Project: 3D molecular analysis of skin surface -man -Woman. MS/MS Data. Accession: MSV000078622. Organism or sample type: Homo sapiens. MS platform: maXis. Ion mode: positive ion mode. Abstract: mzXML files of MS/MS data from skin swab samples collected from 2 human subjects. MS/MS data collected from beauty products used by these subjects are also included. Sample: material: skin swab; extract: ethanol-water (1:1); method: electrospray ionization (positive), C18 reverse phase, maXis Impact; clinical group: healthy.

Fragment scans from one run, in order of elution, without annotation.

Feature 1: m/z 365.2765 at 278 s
{"peaks": {"363.343": 67, "363.209": 56, "363.173": 97, "349.209": 97, "347.222": 60, "346.236": 54, "345.244": 70, "344.225": 68, "337.201": 60, "327.259": 79, "318.924": 91, "317.235": 82, "308.250": 82, "303.971": 67, "265.142": 68, "263.111": 95, "253.174": 75, "251.126": 65, "245.064": 67, "221.159": 74, "219.175": 53, "169.123": 51, "169.071": 100, "167.077": 70, "143.112": 100, "131.093": 60, "131.047": 58, "127.071": 95}}

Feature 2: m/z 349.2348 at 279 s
{"peaks": {"347.255": 61, "347.197": 79, "345.840": 38, "340.116": 67, "333.171": 51, "328.120": 69, "315.157": 67, "311.167": 59, "310.669": 44, "291.153": 48, "283.064": 82, "277.095": 79, "266.161": 54, "265.126": 79, "265.026": 75, "258.029": 70, "252.162": 61, "251.120": 84, "251.051": 67, "225.065": 66, "214.093": 100, "208.105": 43, "205.087": 80, "194.772": 48, "167.041": 84, "151.073": 49, "134.997": 11, "109.102": 69}}

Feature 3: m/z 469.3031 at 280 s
{"peaks": {"467.268": 48, "467.221": 100, "452.772": 28, "451.281": 28, "449.234": 29, "438.176": 28, "435.302": 31, "433.272": 35, "410.284": 35, "380.153": 28, "366.903": 33, "318.150": 39, "312.197": 38, "303.184": 32, "292.258": 30, "267.195": 29, "265.143": 28, "263.231": 31, "261.915": 27, "255.141": 28, "229.150": 29, "227.124": 64, "225.030": 27, "197.085": 27, "171.098": 31, "155.102": 28, "147.110": 29, "110.038": 29}}

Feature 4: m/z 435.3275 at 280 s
{"peaks": {"433.353": 28, "433.252": 100, "433.175": 25, "421.246": 26, "419.190": 30, "417.258": 35, "415.223": 32, "407.140": 43, "401.255": 28, "399.236": 28, "389.231": 28, "383.232": 26, "375.218": 35, "361.256": 24, "345.138": 43, "337.209": 27, "335.227": 26, "329.148": 36, "323.214": 30, "309.159": 31, "286.823": 40, "236.098": 36, "235.139": 29, "221.121": 25, "208.944": 35, "205.119": 33, "187.022": 33, "133.101": 33}}

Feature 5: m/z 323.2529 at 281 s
{"peaks": {"321.202": 100, "321.163": 18, "312.183": 36, "308.153": 22, "307.255": 17, "307.186": 22, "295.041": 16, "291.150": 33, "291.082": 17, "289.177": 27, "285.270": 26, "278.037": 17, "275.743": 23, "267.265": 30, "265.127": 30, "233.156": 20, "233.056": 18, "211.093": 22, "207.102": 26, "204.140": 16, "191.055": 29, "163.065": 28, "147.077": 26, "145.052": 22, "135.083": 16, "127.038": 21, "115.056": 35, "112.937": 26}}

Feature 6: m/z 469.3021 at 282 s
{"peaks": {"467.275": 100, "467.250": 65, "466.227": 52, "452.205": 47, "439.219": 44, "425.239": 65, "417.327": 51, "412.750": 56, "397.184": 47, "362.942": 49, "362.264": 63, "339.142": 48, "333.067": 59, "279.816": 45, "265.140": 56, "247.213": 50, "240.281": 48, "231.143": 58, "227.128": 56, "223.058": 52, "222.052": 51, "219.055": 48, "211.166": 47, "211.125": 52, "162.101": 50, "161.077": 56, "143.110": 54, "127.109": 66}}

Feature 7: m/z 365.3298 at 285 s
{"peaks": {"363.200": 49, "355.177": 32, "350.284": 53, "349.212": 53, "347.209": 53, "332.192": 26, "318.157": 59, "307.255": 47, "305.145": 63, "303.160": 37, "301.036": 49, "299.078": 54, "297.205": 47, "291.106": 58, "263.082": 41, "262.213": 100, "261.149": 28, "243.106": 75, "240.225": 43, "227.184": 62, "226.082": 48, "217.123": 67, "209.036": 48, "189.120": 51, "167.062": 58, "124.047": 56, "116.985": 23, "115.053": 72}}

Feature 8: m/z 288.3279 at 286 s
{"peaks": {"286.295": 100, "285.302": 30, "282.776": 32, "275.098": 40, "272.275": 54, "272.244": 36, "271.837": 27, "267.032": 31, "265.058": 32, "254.236": 50, "249.191": 33, "247.128": 27, "241.233": 49, "238.126": 41, "235.065": 34, "234.282": 44, "232.182": 36, "225.227": 49, "224.099": 32, "215.076": 44, "209.149": 27, "202.936": 45, "201.077": 29, "196.069": 43, "176.088": 28, "158.125": 40, "137.047": 27, "127.965": 34}}

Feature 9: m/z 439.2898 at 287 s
{"peaks": {"439.296": 35, "437.250": 100, "437.221": 46, "436.777": 33, "436.268": 27, "421.341": 19, "420.218": 24, "418.278": 19, "406.233": 22, "398.099": 32, "396.200": 25, "380.296": 25, "368.204": 25, "364.220": 25, "361.203": 30, "359.247": 24, "355.199": 32, "352.964": 19, "337.106": 31, "311.842": 18, "263.202": 37, "253.114": 20, "195.142": 22, "162.058": 27, "159.077": 25, "129.934": 19, "125.055": 20, "81.981": 24}}

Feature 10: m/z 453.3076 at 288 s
{"peaks": {"451.248": 63, "451.008": 60, "439.219": 73, "419.301": 65, "417.245": 77, "406.161": 65, "391.268": 61, "389.232": 68, "369.244": 74, "277.179": 58, "267.120": 63, "255.081": 81, "235.139": 63, "231.833": 66, "227.122": 98, "221.163": 66, "210.120": 90, "209.112": 92, "207.085": 81, "199.003": 77, "192.019": 69, "183.175": 100, "177.053": 63, "157.103": 61, "153.017": 58, "133.090": 77, "113.060": 60, "107.084": 71}}

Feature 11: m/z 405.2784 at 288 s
{"peaks": {"403.257": 87, "403.240": 83, "403.220": 72, "403.207": 76, "403.071": 78, "402.201": 70, "394.701": 85, "389.204": 74, "387.232": 85, "377.743": 68, "375.172": 74, "371.220": 85, "364.187": 70, "353.211": 74, "321.200": 68, "310.154": 94, "307.176": 87, "291.140": 100, "289.137": 78, "233.005": 87, "231.122": 81, "229.150": 91, "225.155": 96, "201.185": 83, "195.780": 67, "189.134": 72, "189.050": 72, "189.022": 93}}

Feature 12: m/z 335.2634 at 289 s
{"peaks": {"333.292": 87, "333.209": 60, "333.164": 61, "320.894": 31, "318.225": 71, "316.180": 55, "309.115": 73, "305.107": 82, "301.206": 56, "292.123": 71, "287.161": 55, "279.238": 48, "274.034": 95, "273.132": 60, "271.113": 63, "245.074": 50, "244.999": 52, "211.096": 100, "195.148": 71, "195.106": 76, "188.170": 68, "177.167": 44, "163.000": 29, "149.118": 71, "145.006": 63}}
